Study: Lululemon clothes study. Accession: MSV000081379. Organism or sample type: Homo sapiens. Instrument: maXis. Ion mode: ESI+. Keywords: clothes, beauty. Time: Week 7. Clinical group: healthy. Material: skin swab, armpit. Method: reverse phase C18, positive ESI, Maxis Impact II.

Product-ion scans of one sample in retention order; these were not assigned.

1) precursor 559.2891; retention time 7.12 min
-----
89.0583 / 119
200.0579 / 22
239.0897 / 90
243.1230 / 123
244.8888 / 65
259.1199 / 50
315.2112 / 65
342.6917 / 43
347.2672 / 58
388.1737 / 90
391.2910 / 83
391.3426 / 58
417.0757 / 72
439.3405 / 151
479.3259 / 108
479.3903 / 69
480.3387 / 76
480.3905 / 69
490.3674 / 61
516.2558 / 79
518.1806 / 72
522.2140 / 83
526.8296 / 69
555.5411 / 29
557.4202 / 97
559.2871 / 999
-----

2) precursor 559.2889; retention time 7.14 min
-----
177.1128 / 55
195.0673 / 45
227.1233 / 55
239.2038 / 48
240.0904 / 52
265.0942 / 36
284.2002 / 41
292.8256 / 34
336.2087 / 46
337.1039 / 46
347.2562 / 34
348.2403 / 26
353.2679 / 34
377.1921 / 36
391.2780 / 29
395.3002 / 31
397.7191 / 57
411.3450 / 45
413.3306 / 28
435.2625 / 34
435.2977 / 77
439.3394 / 62
439.3486 / 31
440.3278 / 62
455.3265 / 34
455.3440 / 26
479.3263 / 83
480.3864 / 43
485.0769 / 38
491.7931 / 40
550.2828 / 50
556.2739 / 40
556.3773 / 43
556.4101 / 40
557.3500 / 48
559.2896 / 999
-----

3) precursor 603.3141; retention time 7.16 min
-----
97.0638 / 78
207.1504 / 45
214.1069 / 40
221.0983 / 90
253.1822 / 45
265.2239 / 40
269.7544 / 21
287.1463 / 66
301.1824 / 43
323.2526 / 59
351.1376 / 40
391.0670 / 50
414.1447 / 40
435.2792 / 38
436.3185 / 45
439.3312 / 59
442.7649 / 66
453.2943 / 57
456.3438 / 31
471.2683 / 64
479.3275 / 57
482.7988 / 38
483.3609 / 95
484.3578 / 28
499.3631 / 45
502.2887 / 62
523.3552 / 104
524.9803 / 43
526.2222 / 71
533.1750 / 45
559.2840 / 33
563.3652 / 38
574.9672 / 24
583.4070 / 57
601.3987 / 26
603.3145 / 999
-----

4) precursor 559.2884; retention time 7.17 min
-----
89.0604 / 41
133.0882 / 28
154.0733 / 32
177.0495 / 31
177.1078 / 35
181.0090 / 25
199.0905 / 28
221.0809 / 28
241.0681 / 30
269.2089 / 36
279.2270 / 28
312.2031 / 31
327.1460 / 28
349.0924 / 27
387.3628 / 30
391.2830 / 42
397.3108 / 25
431.3252 / 30
435.2993 / 26
439.3401 / 28
455.3248 / 28
456.3402 / 31
474.0313 / 27
474.7991 / 30
479.3241 / 36
479.4055 / 27
480.3263 / 35
481.4047 / 27
483.8021 / 31
502.7582 / 28
509.8066 / 31
530.6590 / 35
556.9561 / 55
557.2804 / 26
557.3838 / 27
559.2881 / 999
-----

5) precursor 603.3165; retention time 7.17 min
-----
139.0486 / 39
159.0769 / 61
177.1078 / 48
190.1564 / 55
195.0287 / 32
195.0592 / 54
209.1130 / 50
221.0779 / 41
230.9876 / 48
239.0840 / 45
243.1069 / 39
253.1066 / 47
287.1492 / 63
309.1178 / 45
327.1604 / 29
337.1008 / 39
383.1764 / 39
411.3012 / 41
428.2288 / 34
436.3566 / 47
439.3319 / 48
450.2982 / 52
483.3689 / 98
483.5788 / 55
484.3542 / 57
484.3849 / 70
499.3570 / 57
500.3320 / 38
506.4130 / 34
515.2800 / 45
523.3580 / 61
523.3990 / 34
524.3632 / 52
541.4249 / 39
589.7601 / 38
603.3135 / 999
-----

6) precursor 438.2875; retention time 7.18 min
-----
83.0916 / 116
89.0567 / 143
125.0973 / 170
133.0859 / 156
141.1702 / 163
144.0740 / 156
147.9870 / 129
156.1816 / 156
173.0787 / 245
177.1116 / 109
181.0814 / 197
217.1984 / 116
221.1312 / 170
224.9082 / 177
240.1445 / 190
256.0935 / 156
306.8915 / 116
313.1997 / 122
329.6758 / 136
375.2189 / 217
385.2335 / 143
399.3458 / 156
400.7797 / 129
401.2543 / 116
403.8114 / 122
421.8364 / 150
426.1050 / 129
438.2877 / 999
-----

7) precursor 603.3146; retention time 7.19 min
-----
117.0927 / 24
131.0829 / 32
153.0192 / 24
228.9726 / 38
229.1384 / 22
239.0834 / 57
241.1169 / 28
243.1280 / 26
265.1004 / 46
266.1065 / 28
271.0411 / 40
281.0862 / 33
287.1484 / 25
301.0301 / 39
338.1062 / 37
345.1253 / 22
391.2782 / 34
403.2663 / 41
439.3433 / 30
467.0708 / 32
471.2030 / 30
483.3672 / 82
484.3612 / 80
485.3659 / 25
499.3575 / 49
523.3429 / 34
523.3885 / 27
523.4236 / 33
524.3549 / 24
524.3895 / 32
562.3677 / 33
565.7495 / 31
571.9621 / 30
598.8564 / 25
601.1931 / 24
603.3131 / 999
-----

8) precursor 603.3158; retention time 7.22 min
-----
133.0900 / 23
177.0516 / 29
185.0145 / 28
236.1424 / 21
239.0904 / 24
253.1470 / 34
257.1103 / 20
264.2320 / 22
265.1002 / 27
283.1112 / 23
293.1728 / 24
303.2279 / 30
309.1238 / 20
320.1980 / 28
347.1963 / 23
359.4212 / 35
361.8529 / 27
411.2999 / 20
413.3177 / 23
423.3333 / 21
435.3117 / 37
436.3053 / 23
475.2924 / 21
483.3672 / 111
484.3921 / 28
485.3744 / 25
500.3614 / 25
523.3522 / 31
523.4291 / 22
525.3400 / 25
549.7587 / 29
562.4005 / 21
565.2661 / 20
601.4075 / 32
601.4710 / 25
603.3120 / 999
-----

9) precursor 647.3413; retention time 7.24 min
-----
103.0714 / 25
196.0643 / 17
236.1979 / 19
239.0911 / 20
245.1726 / 30
253.1788 / 18
265.1039 / 37
309.1273 / 25
337.1222 / 24
355.2695 / 25
407.1672 / 19
435.1129 / 18
435.2971 / 24
439.8113 / 19
472.8433 / 19
473.3154 / 20
479.3317 / 52
479.4135 / 24
480.3602 / 19
482.3219 / 19
516.3420 / 17
523.3617 / 17
527.3910 / 104
528.3977 / 22
529.3967 / 30
543.3959 / 31
559.2886 / 32
567.3785 / 42
567.4338 / 30
568.3992 / 34
568.4579 / 20
578.2045 / 28
598.3162 / 20
638.7907 / 19
644.2988 / 22
647.3414 / 999
-----

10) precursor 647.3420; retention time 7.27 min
-----
90.9763 / 27
133.0882 / 29
211.1222 / 43
221.1520 / 31
239.0779 / 39
240.0982 / 34
265.1076 / 24
289.9875 / 25
295.0043 / 24
303.2324 / 42
305.2297 / 22
308.1313 / 25
309.1844 / 24
319.2519 / 25
325.1248 / 24
347.2642 / 36
365.1422 / 24
366.2657 / 24
411.3013 / 24
439.1900 / 24
442.9877 / 25
447.2944 / 24
484.3586 / 25
489.2534 / 24
499.2057 / 32
507.3142 / 33
523.4099 / 28
527.3932 / 188
528.3931 / 92
529.3661 / 28
567.3849 / 38
567.4371 / 28
568.4020 / 53
568.4581 / 38
602.3770 / 28
647.3441 / 999
-----

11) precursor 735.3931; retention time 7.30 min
-----
80.9455 / 23
133.0813 / 27
195.0565 / 28
240.0921 / 31
258.0157 / 24
272.1742 / 29
285.1214 / 31
287.1560 / 24
309.1304 / 27
310.1236 / 26
311.2223 / 26
330.3090 / 24
352.2437 / 22
353.2124 / 22
356.8823 / 40
435.3008 / 22
448.3185 / 25
493.2215 / 29
527.3853 / 27
529.3387 / 23
615.4465 / 160
615.5247 / 26
616.4453 / 87
631.4352 / 23
631.4796 / 40
635.4846 / 23
649.3497 / 24
655.4587 / 24
655.5129 / 29
657.4844 / 31
662.5084 / 22
693.6624 / 22
717.1776 / 31
732.2366 / 26
733.4702 / 22
735.3957 / 999
-----

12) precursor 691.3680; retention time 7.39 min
-----
115.1061 / 161
116.1189 / 127
165.0216 / 85
197.0867 / 102
265.0624 / 80
285.0879 / 76
309.1251 / 148
347.0604 / 72
359.9552 / 72
380.3479 / 131
391.2728 / 59
439.3698 / 68
442.1501 / 80
499.2995 / 97
526.7443 / 131
527.4122 / 59
571.3557 / 72
571.4219 / 131
572.4294 / 169
573.4224 / 85
574.4434 / 59
589.4221 / 89
593.2283 / 80
603.3944 / 93
604.4075 / 110
609.1953 / 68
611.4758 / 114
612.4930 / 135
635.4044 / 76
654.5518 / 76
669.1788 / 106
675.6027 / 76
686.3340 / 63
688.8144 / 135
689.4406 / 76
691.3685 / 999
-----

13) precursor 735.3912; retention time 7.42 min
-----
168.0981 / 57
252.0783 / 57
285.1251 / 32
325.2115 / 70
330.2696 / 73
340.1319 / 16
353.1904 / 51
375.2040 / 73
395.2539 / 67
407.3373 / 83
422.1970 / 54
434.0640 / 48
453.1897 / 40
464.2879 / 57
467.7702 / 59
473.2606 / 32
502.0894 / 65
531.1324 / 59
537.9882 / 40
551.4296 / 46
590.3511 / 51
615.4440 / 108
616.4502 / 105
634.4764 / 46
635.5051 / 30
640.2330 / 92
655.4731 / 73
698.1812 / 46
716.4319 / 43
717.4984 / 32
730.1481 / 35
735.3924 / 999
-----

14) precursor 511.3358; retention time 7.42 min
-----
89.0568 / 103
133.0861 / 210
155.1829 / 124
162.9052 / 133
164.1530 / 120
175.0363 / 86
210.9142 / 99
223.1588 / 146
261.1508 / 90
273.0294 / 90
299.2614 / 141
368.2889 / 94
375.2040 / 90
378.2151 / 103
395.2261 / 133
395.7289 / 81
397.2756 / 120
416.3739 / 103
421.2809 / 94
425.3249 / 124
435.7543 / 81
447.2950 / 116
493.4034 / 99
500.3461 / 81
501.3578 / 137
508.8186 / 103
509.3719 / 107
511.3376 / 999
-----

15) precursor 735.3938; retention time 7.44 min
-----
161.0752 / 116
191.1410 / 160
217.1459 / 132
271.1963 / 99
273.0952 / 94
293.1367 / 88
322.8741 / 99
324.8130 / 72
325.2151 / 138
329.8716 / 121
351.3029 / 110
386.4037 / 105
411.3099 / 144
424.7788 / 94
481.3180 / 160
572.4408 / 127
573.3322 / 77
581.5920 / 88
598.6298 / 99
607.4128 / 99
615.4385 / 508
616.4256 / 149
616.4970 / 177
620.7369 / 127
634.4764 / 138
655.4931 / 132
656.5255 / 149
670.6740 / 88
693.0654 / 72
707.8757 / 94
711.1168 / 116
714.3067 / 77
727.9381 / 66
732.5231 / 77
733.4720 / 88
735.3910 / 999
-----

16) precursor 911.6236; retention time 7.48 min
-----
262.8978 / 71
272.1152 / 110
327.2003 / 149
381.1407 / 71
430.0775 / 55
446.8148 / 55
551.3124 / 90
556.6605 / 74
567.2398 / 94
577.8708 / 114
602.9152 / 55
666.0915 / 78
732.6844 / 51
737.3817 / 59
780.4268 / 51
782.9268 / 71
791.5427 / 59
798.0329 / 74
803.6177 / 59
862.3786 / 133
907.5833 / 71
907.6253 / 110
907.6673 / 102
907.7813 / 67
908.0153 / 82
908.6888 / 90
909.3240 / 47
909.6492 / 86
911.6289 / 999
-----

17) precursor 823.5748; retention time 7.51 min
-----
89.0622 / 32
117.0950 / 32
133.0869 / 27
162.9886 / 21
177.1102 / 23
189.1633 / 28
199.0650 / 30
284.8217 / 27
311.1691 / 24
311.7806 / 22
354.2006 / 24
434.5276 / 23
475.3063 / 23
480.4301 / 24
522.7698 / 25
531.3053 / 23
567.2338 / 22
574.2894 / 25
584.7162 / 25
634.3893 / 23
663.3021 / 27
685.3937 / 38
703.4962 / 24
723.5101 / 51
735.5101 / 24
743.5468 / 25
746.0305 / 25
775.1654 / 22
790.8463 / 23
811.8622 / 28
814.0142 / 22
819.6191 / 25
820.6180 / 28
820.6679 / 22
822.0225 / 35
823.5737 / 999
-----

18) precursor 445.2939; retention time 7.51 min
-----
133.0834 / 180
139.8881 / 197
173.0235 / 221
195.1619 / 237
235.1310 / 213
270.8742 / 213
347.1375 / 147
347.3157 / 254
378.7913 / 106
394.3308 / 279
403.2628 / 221
405.7340 / 139
434.8058 / 270
443.3224 / 156
445.2983 / 999
-----

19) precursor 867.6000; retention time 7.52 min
-----
313.2557 / 140
353.2867 / 103
392.8532 / 184
442.2204 / 95
453.2393 / 132
469.0878 / 44
507.6724 / 147
529.2737 / 95
547.2971 / 110
557.0352 / 118
561.5281 / 103
582.6330 / 191
623.1837 / 95
653.4707 / 103
655.3812 / 103
686.1864 / 272
701.2767 / 140
729.5381 / 125
730.2267 / 147
735.4723 / 169
735.5155 / 103
747.4564 / 140
747.5435 / 88
748.7473 / 132
752.4901 / 88
760.4871 / 95
776.4967 / 154
789.6035 / 125
819.1359 / 176
852.9984 / 162
862.5872 / 198
863.6286 / 118
865.4907 / 132
865.5668 / 140
865.6547 / 140
867.5930 / 999
-----

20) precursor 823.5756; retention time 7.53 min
-----
117.1209 / 42
280.1559 / 20
313.2063 / 25
381.2214 / 30
417.2754 / 41
465.3557 / 83
489.1205 / 42
527.3924 / 20
552.6633 / 42
564.7180 / 38
571.4057 / 33
580.7358 / 17
607.4356 / 31
660.9397 / 20
662.5790 / 23
704.0798 / 28
704.9362 / 19
710.9554 / 28
721.4866 / 31
743.5848 / 44
749.7012 / 28
761.0967 / 25
779.4016 / 23
779.4962 / 34
781.1261 / 42
783.5435 / 25
802.8031 / 23
806.0565 / 34
819.6210 / 31
819.6945 / 27
820.4017 / 23
820.5272 / 19
821.1548 / 27
821.8169 / 58
822.0167 / 28
823.5739 / 999
-----

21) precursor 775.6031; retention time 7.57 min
-----
189.1115 / 738
309.2719 / 571
337.0935 / 380
429.2722 / 452
452.2570 / 547
462.8210 / 357
482.8171 / 714
512.2873 / 642
519.2523 / 452
572.6354 / 523
591.7156 / 404
593.3541 / 666
659.2421 / 547
677.3633 / 309
677.4774 / 476
677.5137 / 238
678.1411 / 143
678.4781 / 928
684.7640 / 500
741.4696 / 333
773.5431 / 999
773.6149 / 476
-----

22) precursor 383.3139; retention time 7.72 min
-----
129.0689 / 113
143.0078 / 145
157.9790 / 122
200.9245 / 99
223.0281 / 90
232.0729 / 154
338.3275 / 86
338.3568 / 127
339.3576 / 90
363.2162 / 158
381.3006 / 95
383.3195 / 999
-----

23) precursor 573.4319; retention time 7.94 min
-----
245.1605 / 153
330.9026 / 146
365.2752 / 113
411.2122 / 87
413.8252 / 133
456.1359 / 193
515.3702 / 166
527.9876 / 180
540.0123 / 226
553.4412 / 100
561.2975 / 173
565.8597 / 133
570.4832 / 133
571.3920 / 80
571.8872 / 100
573.4292 / 999
-----

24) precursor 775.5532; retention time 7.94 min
-----
135.0898 / 73
162.9100 / 136
184.0952 / 92
184.8877 / 78
240.8918 / 68
320.1526 / 87
327.2683 / 145
347.3049 / 107
363.2418 / 97
371.3558 / 82
402.8234 / 92
414.2912 / 121
448.3098 / 63
455.2516 / 107
461.7246 / 136
503.8884 / 92
506.6862 / 73
552.3315 / 73
567.8511 / 87
574.2614 / 87
613.1381 / 145
625.7123 / 102
661.4985 / 112
693.9714 / 68
705.4026 / 73
710.4731 / 82
721.4927 / 97
730.9380 / 92
739.3613 / 121
740.9379 / 87
771.5941 / 145
772.5904 / 102
773.4373 / 92
773.5812 / 82
773.6200 / 87
775.5526 / 999
-----

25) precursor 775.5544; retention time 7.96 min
-----
133.0811 / 161
215.2303 / 129
239.9930 / 134
265.0586 / 134
278.2226 / 74
284.8184 / 55
304.1204 / 110
338.2751 / 152
352.8340 / 78
365.1075 / 92
391.2050 / 106
410.1182 / 106
412.3596 / 138
419.2222 / 115
481.3604 / 69
486.7540 / 87
514.4570 / 157
579.3401 / 134
606.4398 / 110
617.6431 / 83
639.7829 / 110
682.5137 / 46
686.5465 / 110
706.3858 / 69
708.5098 / 92
713.6769 / 87
724.8392 / 129
732.2247 / 60
753.5121 / 64
757.4203 / 124
771.6007 / 87
773.6360 / 69
775.5507 / 999
-----

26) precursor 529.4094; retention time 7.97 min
-----
127.1144 / 153
191.0827 / 146
299.0504 / 87
346.7926 / 186
371.2442 / 153
401.2498 / 120
488.9357 / 113
493.7384 / 180
510.4897 / 127
529.4069 / 999
-----

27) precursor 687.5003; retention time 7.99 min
-----
117.0887 / 97
133.0836 / 97
159.1321 / 64
175.1309 / 118
193.1503 / 91
193.2417 / 18
253.1065 / 100
271.1368 / 64
331.2397 / 94
345.2334 / 42
346.2740 / 109
349.0998 / 48
349.2747 / 36
367.3449 / 42
387.2216 / 48
435.2258 / 70
452.6592 / 58
481.4745 / 36
563.6118 / 73
589.4070 / 64
605.4501 / 73
634.4352 / 39
644.0622 / 51
668.8124 / 39
671.4055 / 67
676.9123 / 27
676.9641 / 42
683.5293 / 76
683.6595 / 36
683.9459 / 36
684.5502 / 58
687.4974 / 999
-----

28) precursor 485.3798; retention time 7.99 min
-----
95.0458 / 141
115.1103 / 176
125.0973 / 232
185.8910 / 183
309.2228 / 204
467.3733 / 106
470.2795 / 120
485.3825 / 999
-----

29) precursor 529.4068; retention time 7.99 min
-----
113.1297 / 206
117.0887 / 198
130.0569 / 184
165.0137 / 184
175.1520 / 162
184.8877 / 147
237.7341 / 81
239.7835 / 95
264.1227 / 228
271.2122 / 132
284.8052 / 132
301.1206 / 169
306.2498 / 198
347.3161 / 44
413.9630 / 118
428.0474 / 44
482.7601 / 125
485.1082 / 206
499.9267 / 103
510.4767 / 140
526.3965 / 213
527.3184 / 191
529.4072 / 999
-----

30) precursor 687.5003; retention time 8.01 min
-----
87.0442 / 68
88.0560 / 95
117.0846 / 52
118.0931 / 100
173.1602 / 46
175.1075 / 54
175.1368 / 98
186.1222 / 117
234.1799 / 68
243.1725 / 73
247.0291 / 76
285.8788 / 92
287.1463 / 52
335.1990 / 54
341.2935 / 57
355.2856 / 52
360.7834 / 84
379.0172 / 68
400.4097 / 60
411.2090 / 54
437.2313 / 60
442.2970 / 46
483.7065 / 41
522.9261 / 65
544.4465 / 43
585.0261 / 65
632.4816 / 62
667.5215 / 95
667.7325 / 52
677.8101 / 43
684.5826 / 60
685.2966 / 57
685.4392 / 62
685.5170 / 125
685.5606 / 54
687.5036 / 999
-----

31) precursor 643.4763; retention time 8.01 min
-----
133.0930 / 148
241.1581 / 43
283.2618 / 96
328.1630 / 91
540.5225 / 26
559.7003 / 52
640.9488 / 122
641.4279 / 91
643.4780 / 999
-----

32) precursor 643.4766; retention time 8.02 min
-----
143.0983 / 84
171.0180 / 52
215.0031 / 87
242.8528 / 63
261.1251 / 80
300.7999 / 59
302.8203 / 66
337.1050 / 66
359.1852 / 105
373.3587 / 42
411.3262 / 80
434.2259 / 84
436.6611 / 49
448.2475 / 59
454.3989 / 80
458.8331 / 52
486.3600 / 84
546.3767 / 70
560.2565 / 87
575.6855 / 49
578.8818 / 35
600.0585 / 63
600.8392 / 52
621.4567 / 94
634.8328 / 49
640.4952 / 59
641.5087 / 59
643.4749 / 999
-----

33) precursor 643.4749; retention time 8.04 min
-----
87.0404 / 175
269.0294 / 191
272.2169 / 214
306.1351 / 214
347.7990 / 168
362.8627 / 229
392.2936 / 145
397.0292 / 259
409.7762 / 214
410.3166 / 137
432.9607 / 191
437.7933 / 92
447.2525 / 244
453.2105 / 130
464.9572 / 122
467.3478 / 145
554.7168 / 122
565.4197 / 214
571.3735 / 137
597.6650 / 175
599.3506 / 107
611.3845 / 160
640.5298 / 137
641.4424 / 153
643.4788 / 999
-----

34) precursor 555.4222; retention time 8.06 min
-----
94.0254 / 160
157.0888 / 160
164.9779 / 122
184.0087 / 230
198.9107 / 96
280.8866 / 109
287.9089 / 128
292.8907 / 115
348.2148 / 224
374.3013 / 160
389.7533 / 115
407.2320 / 115
408.2132 / 128
453.9693 / 141
540.0400 / 77
553.3522 / 154
553.4504 / 166
553.5958 / 122
553.8395 / 166
555.4230 / 999
-----

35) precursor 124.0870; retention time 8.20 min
-----
123.0543 / 192
123.9617 / 224
124.0659 / 208
124.0876 / 999
-----

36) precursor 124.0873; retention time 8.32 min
-----
107.0602 / 157
124.0888 / 999
-----

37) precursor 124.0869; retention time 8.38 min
-----
122.4984 / 170
124.0885 / 999
-----

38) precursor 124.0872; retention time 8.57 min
-----
107.0600 / 178
124.0876 / 999
-----

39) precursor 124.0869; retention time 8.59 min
-----
105.0033 / 94
124.0870 / 999
-----

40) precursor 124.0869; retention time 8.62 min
-----
97.5885 / 190
124.0890 / 999
-----
